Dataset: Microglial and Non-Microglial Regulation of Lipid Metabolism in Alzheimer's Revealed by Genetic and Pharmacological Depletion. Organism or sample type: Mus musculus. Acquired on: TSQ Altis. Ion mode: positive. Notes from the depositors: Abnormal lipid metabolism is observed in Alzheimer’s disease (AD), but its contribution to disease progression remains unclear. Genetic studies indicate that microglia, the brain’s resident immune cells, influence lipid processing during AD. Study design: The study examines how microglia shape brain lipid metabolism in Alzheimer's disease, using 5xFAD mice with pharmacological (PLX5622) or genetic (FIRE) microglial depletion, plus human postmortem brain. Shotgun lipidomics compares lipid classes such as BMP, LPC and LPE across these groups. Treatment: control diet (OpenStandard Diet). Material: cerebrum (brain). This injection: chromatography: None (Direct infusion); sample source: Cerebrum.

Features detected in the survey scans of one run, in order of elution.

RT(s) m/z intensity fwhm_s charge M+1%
3 809.7 3.0e5 10 - -
4 729.4 4.4e5 11 - -
4 754.3 4.8e5 13 - -
4 802.3 2.7e5 4 - -
5 692.6 1.8e5 3 - -
6 781.1 4.6e5 7 - -
6 748.8 2.4e5 7 - -
7 577.7 4.6e5 5 - -
7 802.5 2.8e5 10 - -
7 764.8 2.3e5 4 - -
7 648.6 1.9e5 7 - -
7 801.8 2.0e5 10 - -
8 835.2 3.3e5 7 - -
8 721.2 3.3e5 10 - -
8 798.2 2.4e5 8 - -
9 782.5 5.3e5 13 - -
9 762.5 4.1e5 10 - -
9 665.3 2.9e5 7 - -
9 708.2 2.8e5 8 - -
9 751.6 2.4e5 10 - -
10 697.2 3.0e5 10 - -
10 714.9 2.7e5 4 - -
10 691.8 2.2e5 7 - -
10 662.9 4.5e5 6 - -
10 647.8 3.2e5 4 - -
10 568.5 3.0e5 12 - -
10 663.6 2.3e5 5 - -
11 669.0 5.6e5 7 - -
11 771.5 3.7e5 7 - -
11 604.4 3.5e5 7 - -
11 751.3 3.1e5 7 - -
11 803.1 3.1e5 7 - -
11 701.0 3.0e5 7 - -
11 836.5 2.8e5 6 - -
11 721.4 2.7e5 7 - -
11 833.6 2.6e5 10 - -
11 834.8 2.3e5 9 - -
12 590.4 5.9e5 11 - -
12 841.6 5.2e5 13 - -
12 661.3 5.2e5 10 - -
12 821.2 3.5e5 3 - -
12 718.5 3.1e5 9 - -
12 820.4 3.1e5 7 - -
12 708.7 3.0e5 9 - -
12 695.7 2.2e5 6 - -
13 583.5 8.6e5 10 - -
13 803.6 3.4e5 7 - -
13 761.9 2.4e5 5 - -
13 699.7 2.2e5 10 - -
13 717.0 1.9e5 4 - -
13 637.7 1.9e5 4 - -
13 811.0 1.8e5 6 - -
13 543.3 4.1e5 12 - -
14 627.9 8.0e5 8 - -
14 575.2 6.2e5 13 - -
14 711.1 4.4e5 7 - -
14 821.6 4.2e5 4 - -
14 806.8 3.7e5 5 - -
14 828.5 3.3e5 9 - -
14 700.4 2.6e5 2 - -
14 830.8 2.4e5 8 - -
14 765.9 2.3e5 5 - -
14 725.9 1.8e5 3 - -
15 574.2 4.2e5 10 - -
15 668.2 4.2e5 9 - -
